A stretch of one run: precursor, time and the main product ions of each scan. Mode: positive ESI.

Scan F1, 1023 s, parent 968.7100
m/z | norm. int.
:--- | :---
882.5619 | 100
910.5581 | 49
883.6365 | 31
780.5305 | 24
911.5475 | 21
807.4968 | 9
580.3761 | 8
666.4692 | 5
781.5095 | 5
808.6273 | 4

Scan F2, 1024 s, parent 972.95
m/z | norm. int.
:--- | :---
954.5339 | 100
955.5695 | 16
845.8256 | 11
840.6478 | 11
858.7202 | 10
914.6384 | 9
936.6902 | 8
889.4720 | 8
915.2762 | 7
826.6273 | 7
537.4183 | 6
508.4183 | 6
859.5729 | 6
886.6311 | 5
706.3219 | 5
656.2771 | 5
674.1349 | 5
802.5105 | 5
726.4297 | 5
668.4072 | 5
647.5951 | 5
853.5486 | 5
841.3877 | 5
653.4034 | 4
891.8429 | 4
860.8766 | 4

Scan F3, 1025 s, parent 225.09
m/z | norm. int.
:--- | :---
207.0886 | 100
165.0434 | 63
178.9755 | 29
105.0878 | 21
155.0494 | 19
207.9687 | 13
122.9697 | 12
163.1707 | 11
137.1684 | 11
149.0980 | 10
177.8259 | 9
210.7794 | 9
85.1116 | 8
95.0142 | 7
125.0952 | 7
150.9671 | 5
130.8374 | 4
201.8110 | 4

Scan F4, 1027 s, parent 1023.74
m/z | norm. int.
:--- | :---
994.5853 | 100
936.5916 | 83
1004.5707 | 71
891.6022 | 50
869.6196 | 42
995.6066 | 35
937.5657 | 31
1005.5577 | 29
895.6028 | 28
890.5686 | 23
952.6053 | 22
921.6689 | 22
879.6530 | 21
868.4792 | 19
780.6348 | 18
978.6517 | 18
923.5272 | 17
742.5348 | 16
685.5404 | 16
894.8289 | 15
906.5751 | 14
870.6650 | 12
881.3776 | 12
991.6934 | 12
996.6229 | 11
813.6036 | 11
880.6093 | 11
779.7584 | 11

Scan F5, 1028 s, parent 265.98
m/z | norm. int.
:--- | :---
210.0710 | 100
207.0658 | 72
224.1974 | 36
225.1939 | 10
195.1970 | 6

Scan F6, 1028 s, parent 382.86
m/z | norm. int.
:--- | :---
191.1746 | 100
340.2454 | 29
227.2732 | 26
366.3531 | 26
173.0977 | 22
135.0595 | 21
364.2238 | 17
145.0101 | 16
232.2410 | 16
346.6729 | 15
322.1888 | 14
337.3528 | 14
345.3554 | 13
313.3253 | 13
301.1599 | 10
137.9107 | 9
302.1466 | 9
350.1700 | 9
354.3419 | 8
266.1719 | 7
173.9622 | 7
355.0001 | 7
326.2983 | 6
351.1441 | 6
283.2207 | 6
243.9587 | 6
356.3620 | 5
352.1219 | 5

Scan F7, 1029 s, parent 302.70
m/z | norm. int.
:--- | :---
284.2975 | 100
256.3085 | 27
266.0932 | 26
118.0884 | 22
147.0889 | 21
161.0665 | 17
187.2036 | 16
197.1495 | 16
285.2608 | 15
187.9656 | 12
144.9205 | 11
275.3089 | 11
202.0931 | 10
149.1432 | 9
119.0596 | 9
114.9078 | 9
132.0645 | 9
242.2885 | 9
224.2570 | 9
117.0503 | 8
270.2261 | 8
260.3282 | 8
146.0741 | 8
171.0933 | 8
216.2651 | 7
202.9892 | 7
173.1974 | 7
243.1531 | 7

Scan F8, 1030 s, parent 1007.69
m/z | norm. int.
:--- | :---
989.6956 | 100
979.5054 | 92
921.5135 | 77
880.5665 | 53
980.6129 | 53
990.6678 | 41
906.5602 | 40
922.5846 | 37
961.6208 | 36
854.6198 | 29
881.5087 | 29
876.6449 | 29
935.5574 | 24
907.6448 | 24
798.5446 | 23
607.4562 | 22
963.5679 | 21
937.5649 | 19
908.5715 | 17
962.6395 | 17
875.5817 | 17
767.6088 | 17
710.4222 | 16
593.5691 | 15
877.6599 | 15
670.6020 | 14
964.5424 | 14
894.6162 | 13

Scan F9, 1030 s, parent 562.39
m/z | norm. int.
:--- | :---
490.3530 | 100
380.2764 | 51
544.3672 | 36
491.3296 | 18
308.1709 | 14
472.3132 | 10
545.3535 | 9
381.3000 | 5
376.3260 | 4

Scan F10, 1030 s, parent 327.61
m/z | norm. int.
:--- | :---
251.0086 | 100
299.1953 | 75
229.2820 | 62
214.9381 | 62
233.1590 | 55
241.2007 | 50
185.2138 | 45
297.3641 | 44
158.1268 | 33
210.0179 | 29
254.9464 | 27
223.2248 | 26
256.2703 | 25
153.0639 | 23
160.1493 | 22
283.1444 | 21
310.2478 | 20
183.2193 | 20
167.9837 | 20
284.0359 | 19
145.1169 | 17
186.1609 | 16
295.2249 | 16
134.9490 | 14
209.0647 | 14
158.8458 | 14
312.0737 | 13
271.0935 | 12

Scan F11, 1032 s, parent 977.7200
m/z | norm. int.
:--- | :---
949.6161 | 100
959.5797 | 58
905.5620 | 58
950.5918 | 43
876.5616 | 43
891.4910 | 41
850.6130 | 39
960.5184 | 36
906.6056 | 29
838.5846 | 29
860.6130 | 23
878.5378 | 23
824.5031 | 23
654.4954 | 23
877.6519 | 20
851.6261 | 19
768.5778 | 16
839.6239 | 15
933.6366 | 15
849.9596 | 14
735.5338 | 13
861.6052 | 13
711.4709 | 13
804.5392 | 13
921.5657 | 12
846.5283 | 12
859.5885 | 12
823.5682 | 11

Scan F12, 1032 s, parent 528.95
m/z | norm. int.
:--- | :---
519.3368 | 100
511.4240 | 73
510.3882 | 40
492.3110 | 22
471.3112 | 19
462.6917 | 17
198.9659 | 17
518.2650 | 15
457.1461 | 13
473.4526 | 13
456.2277 | 12
344.2352 | 12
451.2817 | 11
448.1895 | 11
501.0500 | 11
337.3627 | 10
461.2971 | 9
236.0416 | 9
450.1870 | 9
385.9043 | 9
293.2045 | 8
493.5268 | 7
483.0417 | 7
323.9890 | 7
306.2627 | 7
469.4091 | 7
401.2201 | 6
467.4609 | 5

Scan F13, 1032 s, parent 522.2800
m/z | norm. int.
:--- | :---
290.0717 | 100
318.0945 | 83
432.0098 | 58
193.0885 | 49
302.1958 | 9
504.2418 | 6

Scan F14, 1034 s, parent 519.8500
m/z | norm. int.
:--- | :---
510.5755 | 100
454.0605 | 88
398.2221 | 16
505.3647 | 12
440.1183 | 11
511.4340 | 10
388.0848 | 10
444.8612 | 10
455.0054 | 10
469.0607 | 9
453.1920 | 8
456.0555 | 8
476.3990 | 7
484.0954 | 7
506.0630 | 7
405.1889 | 7
419.0358 | 7
442.8177 | 6
398.8895 | 6
397.3247 | 6
405.8735 | 6
485.0249 | 6
274.1775 | 6
440.9806 | 6
448.1297 | 6
448.9936 | 6
462.9140 | 5
411.2963 | 5

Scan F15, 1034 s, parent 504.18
m/z | norm. int.
:--- | :---
490.3259 | 100
485.2497 | 83
476.3044 | 75
438.8435 | 58
477.4535 | 54
445.3872 | 38
433.6979 | 37
481.6637 | 36
339.9134 | 35
428.0301 | 31
432.4830 | 31
447.0465 | 31
486.3266 | 30
430.3991 | 29
459.6537 | 27
469.1841 | 25
319.3593 | 25
452.2773 | 22
460.4471 | 21
441.2668 | 21
448.3284 | 20
405.7794 | 17
416.4194 | 16
488.7269 | 16
311.9445 | 16
472.3465 | 16
327.3583 | 15
475.3218 | 14

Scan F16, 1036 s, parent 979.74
m/z | norm. int.
:--- | :---
950.6123 | 100
960.6155 | 76
951.5852 | 76
906.6158 | 47
907.5138 | 42
961.5907 | 42
851.5538 | 38
877.6211 | 34
879.4490 | 34
839.6475 | 30
861.5458 | 30
893.5703 | 25
878.5984 | 22
892.6537 | 21
824.6666 | 20
905.9581 | 20
934.6007 | 20
805.6111 | 19
852.5643 | 19
847.5890 | 19
850.6141 | 19
880.5303 | 19
655.5887 | 18
908.6010 | 18
769.6213 | 17
825.5533 | 16
894.6964 | 16
935.6473 | 16

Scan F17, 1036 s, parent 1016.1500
m/z | norm. int.
:--- | :---
753.6991 | 100
997.2992 | 78
854.6301 | 45
896.0242 | 35
635.8953 | 34
984.5243 | 33
699.5349 | 33
988.8573 | 32
503.3630 | 32
665.8618 | 32
683.4805 | 32
749.5638 | 31
871.1481 | 30
902.3284 | 27
640.1653 | 26
514.5492 | 26
865.5902 | 22
373.3132 | 22
687.1913 | 20
1007.3798 | 19
870.2323 | 18
773.3098 | 18
930.3159 | 18
702.9332 | 17
869.3639 | 15
588.6920 | 15
509.5499 | 14
788.4751 | 13

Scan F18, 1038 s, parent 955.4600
m/z | norm. int.
:--- | :---
937.6466 | 100
653.3943 | 19
635.4909 | 15
842.3313 | 12
824.6350 | 12
578.1658 | 11
828.5054 | 11
483.1322 | 8
814.2048 | 6
658.2428 | 6
667.1549 | 5
911.4152 | 5
501.3665 | 4

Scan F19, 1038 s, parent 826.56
m/z | norm. int.
:--- | :---
680.4681 | 100
681.6305 | 16
726.4561 | 15

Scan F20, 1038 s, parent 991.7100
m/z | norm. int.
:--- | :---
905.5374 | 100
963.6796 | 87
973.5823 | 63
838.6132 | 46
864.4884 | 33
860.5815 | 32
859.7814 | 28
654.5116 | 27
890.6956 | 27
921.6018 | 24
848.6312 | 21
749.6176 | 18
607.5467 | 18
964.7441 | 17
782.4489 | 16
711.5668 | 16
906.6361 | 15
892.6002 | 14
947.5916 | 14
974.7104 | 12
850.4485 | 12
875.7400 | 12
651.5888 | 12
963.0790 | 10
865.5719 | 10
774.4742 | 10
775.5568 | 10
858.8177 | 9

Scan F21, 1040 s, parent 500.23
m/z | norm. int.
:--- | :---
482.5316 | 100
413.4956 | 83
481.2436 | 49
384.7476 | 37
355.2891 | 28
259.3247 | 25
397.0190 | 23
490.5523 | 23
457.1659 | 20
442.0649 | 19
415.3591 | 18
440.5202 | 17
164.1901 | 14
416.2940 | 13
357.4087 | 12
467.5294 | 11
471.3531 | 11
267.2104 | 11
469.2460 | 9
334.1242 | 9
481.9190 | 8
227.0791 | 8
418.2632 | 8
451.0874 | 8
454.6658 | 8
211.2335 | 7
475.2479 | 7
310.3709 | 7

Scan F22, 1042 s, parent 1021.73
m/z | norm. int.
:--- | :---
993.5665 | 100
935.5592 | 99
994.5948 | 61
868.6068 | 60
1003.6318 | 60
890.6136 | 59
936.7274 | 50
894.6538 | 33
779.6481 | 32
1004.6176 | 30
878.5602 | 28
951.5345 | 27
920.4927 | 25
741.5831 | 25
891.7008 | 24
889.5151 | 23
812.5726 | 22
684.4639 | 22
921.6133 | 19
869.6652 | 17
895.5060 | 17
922.5764 | 17
923.5031 | 16
681.6252 | 16
978.5770 | 15
952.7089 | 15
977.6348 | 15
607.5612 | 14

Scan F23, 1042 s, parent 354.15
m/z | norm. int.
:--- | :---
336.2486 | 100
338.9293 | 78
261.1472 | 63
308.0989 | 63
323.3403 | 50
163.2003 | 26
174.7936 | 22
186.8479 | 22
152.0243 | 22
135.0792 | 20
165.1218 | 17
298.3215 | 17
177.1952 | 16
149.0522 | 16
285.8334 | 14
245.1460 | 13
284.9129 | 10
111.0051 | 9
191.2157 | 9
174.1432 | 9
173.2085 | 7
299.1778 | 7
179.0304 | 6
141.1708 | 6
244.0863 | 6
274.3180 | 5
105.1353 | 4

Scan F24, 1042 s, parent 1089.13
m/z | norm. int.
:--- | :---
845.2679 | 100
1044.2915 | 30
1071.9276 | 22
859.5641 | 21
860.2706 | 20
858.5048 | 15
957.4049 | 14
742.1428 | 14
962.6659 | 12
1031.1233 | 11
959.7559 | 8
610.6519 | 7
641.5353 | 6
681.7838 | 6
1070.7821 | 4

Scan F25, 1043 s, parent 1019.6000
m/z | norm. int.
:--- | :---
700.5564 | 100
919.3523 | 85
519.6687 | 83
846.8252 | 62
906.6953 | 58
669.7051 | 41
905.8467 | 37
741.9679 | 32
1001.6420 | 32
795.0795 | 32
415.7787 | 32
907.6030 | 18
958.4703 | 17
646.5968 | 15
859.6724 | 15
975.1437 | 14
864.3540 | 13
745.6387 | 9
504.6884 | 9
759.2906 | 8
699.4099 | 8

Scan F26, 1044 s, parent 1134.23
m/z | norm. int.
:--- | :---
891.2876 | 100
1002.3495 | 77
873.3918 | 13
1116.5756 | 7
889.9087 | 5
1002.9847 | 5

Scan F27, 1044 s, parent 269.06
m/z | norm. int.
:--- | :---
250.9204 | 100
154.9926 | 76
163.1425 | 40
236.2153 | 33
233.2196 | 33
180.9292 | 30
211.1174 | 25
219.0721 | 22
169.0158 | 19
212.8382 | 19
161.0030 | 18
200.9723 | 12
227.2298 | 11
128.0842 | 9
127.0762 | 9
80.9843 | 8
199.0956 | 8

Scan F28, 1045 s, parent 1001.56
m/z | norm. int.
:--- | :---
982.5886 | 100
983.6624 | 21
593.2966 | 17
956.3792 | 15
592.3184 | 13
873.2053 | 13
668.3303 | 9
650.5195 | 7
887.4838 | 6
784.3053 | 6
667.2302 | 5
957.4518 | 4

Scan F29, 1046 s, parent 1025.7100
m/z | norm. int.
:--- | :---
996.6840 | 100
938.5927 | 96
1006.6071 | 71
871.5836 | 40
954.5704 | 33
897.5444 | 33
892.5272 | 32
893.5504 | 32
923.5686 | 29
937.5875 | 28
870.5854 | 24
881.6047 | 19
980.6825 | 19
925.4780 | 18
997.7369 | 16
939.6212 | 16
782.6840 | 14
896.4624 | 14
1007.6331 | 14
686.5444 | 13
995.8000 | 13
687.4913 | 13
891.6539 | 12
922.6074 | 12
908.5470 | 11
880.5183 | 10
851.6869 | 10
910.7332 | 10

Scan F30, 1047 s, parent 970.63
m/z | norm. int.
:--- | :---
952.6110 | 100
951.5684 | 78
281.1670 | 34
667.0319 | 29
591.9311 | 25
941.7196 | 24
838.6565 | 23
925.2122 | 21
667.6352 | 20
649.5845 | 16
842.3308 | 15
839.7888 | 14
497.2062 | 13
856.4495 | 12
640.4255 | 11
828.2986 | 11
668.3053 | 10
673.3424 | 10
857.9949 | 8
672.1858 | 8
427.2465 | 8
857.2369 | 7
800.3835 | 7
697.8569 | 6
724.1874 | 6
926.2457 | 6
799.3508 | 5
826.5764 | 5

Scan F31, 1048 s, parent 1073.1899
m/z | norm. int.
:--- | :---
1037.2601 | 100
941.1827 | 31
931.1814 | 13
501.5398 | 13
974.5470 | 12
769.6495 | 8
925.7410 | 6
948.4474 | 5
471.3575 | 4

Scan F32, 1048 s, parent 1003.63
m/z | norm. int.
:--- | :---
984.6412 | 100
975.5679 | 27
694.5085 | 25
917.4606 | 21
889.4766 | 20
888.5409 | 20
840.5729 | 19
890.5372 | 19
902.7549 | 14
684.3878 | 14
872.7395 | 12
805.4569 | 11
666.4210 | 11
850.6743 | 10
878.5974 | 10
861.4519 | 10
593.2495 | 10
844.6066 | 9
958.3625 | 9
832.1462 | 9
976.7682 | 9
876.7117 | 9
875.5713 | 8
871.7860 | 8
905.5819 | 7
651.4905 | 7
761.5854 | 7
669.2897 | 6

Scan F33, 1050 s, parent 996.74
m/z | norm. int.
:--- | :---
977.6577 | 100
967.7028 | 94
963.6573 | 64
882.6324 | 43
868.4153 | 42
978.7184 | 41
698.8991 | 32
909.7172 | 31
896.4412 | 30
908.8263 | 28
881.6482 | 27
870.0839 | 26
852.6929 | 25
867.1444 | 24
965.6375 | 24
842.5276 | 24
864.6813 | 22
907.8196 | 22
869.4099 | 20
709.6738 | 19
966.6322 | 19
863.6764 | 18
895.2625 | 18
883.6870 | 18
840.5413 | 17
697.4939 | 17
894.5623 | 16
524.6553 | 14

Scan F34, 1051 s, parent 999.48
m/z | norm. int.
:--- | :---
981.5602 | 100
592.3163 | 26
955.4164 | 15
872.3569 | 15
667.3213 | 11
783.3665 | 8
886.4558 | 7
649.5468 | 7
858.4066 | 6
497.2356 | 6
702.4250 | 4

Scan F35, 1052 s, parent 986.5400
m/z | norm. int.
:--- | :---
967.8909 | 100
967.2111 | 31
753.4354 | 25
832.4337 | 23
941.1317 | 22
858.5695 | 20
815.5981 | 19
452.9879 | 17
503.8317 | 15
913.5974 | 15
869.4716 | 14
968.8751 | 13
872.4672 | 10
827.6892 | 10
577.1823 | 8
854.5208 | 8
719.3237 | 7
653.2934 | 7
915.5874 | 7
693.4460 | 7
873.9365 | 6
860.5914 | 6
874.5590 | 6
513.0259 | 5
494.8647 | 5
866.2819 | 5
379.2358 | 5
824.7794 | 5

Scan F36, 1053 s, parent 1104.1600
m/z | norm. int.
:--- | :---
860.4382 | 100
859.3112 | 45
1085.1439 | 10
444.3559 | 6
462.4686 | 6
445.4706 | 5
642.6918 | 4

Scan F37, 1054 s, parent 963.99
m/z | norm. int.
:--- | :---
836.4603 | 100
945.5300 | 72
935.6838 | 62
593.4435 | 54
877.5663 | 48
850.5677 | 43
837.5306 | 40
946.6927 | 38
849.8347 | 34
838.6166 | 31
810.3560 | 29
735.6085 | 28
832.4756 | 28
851.6290 | 27
934.4962 | 27
893.7194 | 25
663.5400 | 24
677.4916 | 24
864.4159 | 24
936.6361 | 22
878.6002 | 21
594.4492 | 21
752.5120 | 20
906.5588 | 20
649.5370 | 20
666.6265 | 18
675.7037 | 18
679.6531 | 17

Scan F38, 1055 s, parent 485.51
m/z | norm. int.
:--- | :---
414.7467 | 100
259.2183 | 29
458.3905 | 24
428.6916 | 21
477.0594 | 19
467.7048 | 16
483.2338 | 16
451.6967 | 12
359.3987 | 9
316.3132 | 9
287.2369 | 8
400.3796 | 6

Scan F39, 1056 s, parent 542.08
m/z | norm. int.
:--- | :---
506.1655 | 100
302.3482 | 95
524.4605 | 86
518.1128 | 80
189.1784 | 54
317.1516 | 42
427.4068 | 38
297.7066 | 36
523.8302 | 32
283.8003 | 29
413.3036 | 29
483.5598 | 25
428.8485 | 18
384.2710 | 17
287.1814 | 16
438.1181 | 16
386.3839 | 15
233.1922 | 14
393.8921 | 14
358.1169 | 13
513.6051 | 12
310.3677 | 12
409.1977 | 12
296.9993 | 11
389.1465 | 9
255.9988 | 9
444.4648 | 9
498.1769 | 7

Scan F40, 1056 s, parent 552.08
m/z | norm. int.
:--- | :---
462.2072 | 100
244.1534 | 17
412.2063 | 10
444.3186 | 9
463.1927 | 6
321.0319 | 5
537.8219 | 4

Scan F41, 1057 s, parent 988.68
m/z | norm. int.
:--- | :---
970.3868 | 100
390.3064 | 43
969.6130 | 30
670.4440 | 25
859.6475 | 24
874.2188 | 15
919.0088 | 15
605.2615 | 14
892.7965 | 12
971.3058 | 11
862.5272 | 9

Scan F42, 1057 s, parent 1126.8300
m/z | norm. int.
:--- | :---
1081.7294 | 100
1082.6289 | 81
1083.6100 | 36
1081.0446 | 34
1107.4635 | 25
1108.5223 | 18
1097.5531 | 12
993.5183 | 12
994.6034 | 10
1064.4968 | 9
780.4145 | 7
1109.6871 | 7
1098.6653 | 6
1027.3939 | 6
982.5441 | 6
1026.3055 | 5
882.6687 | 5
1025.5454 | 5
980.3370 | 4
1065.6136 | 4
1079.5880 | 4

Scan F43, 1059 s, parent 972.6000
m/z | norm. int.
:--- | :---
953.6331 | 100
844.2838 | 13
927.5476 | 11
669.3625 | 11
668.3575 | 9
594.2388 | 9
593.3046 | 9
953.0297 | 9
858.2034 | 7
667.4610 | 6
497.2361 | 6
651.5696 | 6
650.5314 | 6
592.2827 | 5
498.2400 | 5
830.4617 | 5

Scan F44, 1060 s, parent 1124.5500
m/z | norm. int.
:--- | :---
1080.5367 | 100
1081.5602 | 54
1106.6406 | 17
992.5208 | 10
1096.5706 | 10
779.4319 | 9
1009.4507 | 8
1097.5676 | 8
1107.6591 | 7
1062.4762 | 7
993.5677 | 6
881.5309 | 6
1025.4962 | 5
981.5217 | 4

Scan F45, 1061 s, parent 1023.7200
m/z | norm. int.
:--- | :---
994.6289 | 100
936.6338 | 92
1004.6335 | 72
869.6169 | 44
891.6749 | 35
995.6256 | 32
895.6097 | 30
921.5935 | 29
937.6133 | 25
1005.6858 | 24
923.5814 | 23
890.7615 | 23
879.5441 | 21
685.5303 | 20
978.6407 | 19
952.5707 | 19
868.6182 | 16
935.8453 | 16
780.5485 | 16
922.6049 | 12
742.5490 | 12
881.5557 | 12
806.3838 | 11
924.5619 | 11
813.6775 | 11
682.5565 | 11
906.5063 | 10
870.5408 | 10

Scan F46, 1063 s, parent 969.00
m/z | norm. int.
:--- | :---
951.5948 | 100
838.5647 | 50
667.4059 | 37
856.3552 | 34
497.3062 | 32
649.4893 | 27
338.2696 | 16
592.3036 | 12
842.3560 | 11
695.2466 | 10
837.9569 | 9
536.4645 | 9
828.2980 | 8
281.1715 | 8
672.3644 | 8
799.3881 | 7
924.8674 | 7
388.0751 | 6
725.6285 | 6
925.6108 | 5
810.5022 | 4
469.2506 | 4
554.1577 | 4

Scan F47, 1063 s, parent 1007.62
m/z | norm. int.
:--- | :---
989.5950 | 100
979.4958 | 99
779.5452 | 92
693.5051 | 91
921.4558 | 84
980.6863 | 63
876.5394 | 59
990.7212 | 46
854.6249 | 43
780.6115 | 43
922.6394 | 40
880.4946 | 37
626.4617 | 27
694.5461 | 25
937.4753 | 23
894.6107 | 22
893.6716 | 22
891.5219 | 20
670.5226 | 20
909.4684 | 20
908.5165 | 19
710.4606 | 18
875.4656 | 16
864.5260 | 16
709.5648 | 16
963.6075 | 15
866.4918 | 13
906.6019 | 13

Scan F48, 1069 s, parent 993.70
m/z | norm. int.
:--- | :---
906.6182 | 100
964.6403 | 83
974.5809 | 76
839.6321 | 57
865.3635 | 46
861.4905 | 44
965.6077 | 43
907.7040 | 35
838.7015 | 31
975.5870 | 29
860.4991 | 26
922.6248 | 26
891.7178 | 25
750.5010 | 21
840.6603 | 21
655.4736 | 21
849.7169 | 20
905.6569 | 18
894.5365 | 16
862.6915 | 16
893.5920 | 15
819.5632 | 14
878.6538 | 14
948.6382 | 14
866.5713 | 13
783.5836 | 13
966.6492 | 12
749.5637 | 12

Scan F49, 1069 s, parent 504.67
m/z | norm. int.
:--- | :---
438.6627 | 100
495.3571 | 74
496.0125 | 56
439.4877 | 31
396.2308 | 17
390.1462 | 15
428.0140 | 15
469.4343 | 12
425.0344 | 12
447.5433 | 10
429.9301 | 10
373.2985 | 9
454.0316 | 8
391.0563 | 7
244.1519 | 7
429.1549 | 6
166.1487 | 6
381.2997 | 6
403.7212 | 5
482.3978 | 5
461.1886 | 5
432.8605 | 4

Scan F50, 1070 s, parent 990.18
m/z | norm. int.
:--- | :---
963.5458 | 100
905.5756 | 90
973.5548 | 81
838.7322 | 60
864.5598 | 35
860.6249 | 30
654.5359 | 28
859.7467 | 27
921.7142 | 25
890.6190 | 23
749.8293 | 21
947.7292 | 21
877.5193 | 21
711.6511 | 19
775.4128 | 18
848.5833 | 17
651.6238 | 16
892.5072 | 15
782.5155 | 13
749.2130 | 11
858.5157 | 11
934.5684 | 11
607.5763 | 10
774.3497 | 9
818.4418 | 8
837.5553 | 8
723.4196 | 8
850.6339 | 8

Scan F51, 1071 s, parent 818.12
m/z | norm. int.
:--- | :---
576.4604 | 100
800.6643 | 75
591.3928 | 69
687.2522 | 64
677.6072 | 52
478.3922 | 46
541.6058 | 45
654.3599 | 43
522.4575 | 41
637.3718 | 35
592.5337 | 33
461.5193 | 30
705.3915 | 28
532.3892 | 27
605.4942 | 26
601.9711 | 23
602.6001 | 21
495.2010 | 19
380.3336 | 19
704.2349 | 18
620.6022 | 17
648.2121 | 16
663.8687 | 15
572.6237 | 15
550.4570 | 15
521.5321 | 15
622.9127 | 14
636.3601 | 14

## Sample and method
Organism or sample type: Okeania plumata
Instrument: LTQ Advantage Max spectrometer
Material: cyanobacteria
Method: LTQ Advantage Max
Data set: Cyanobacteria, Okeania plumata
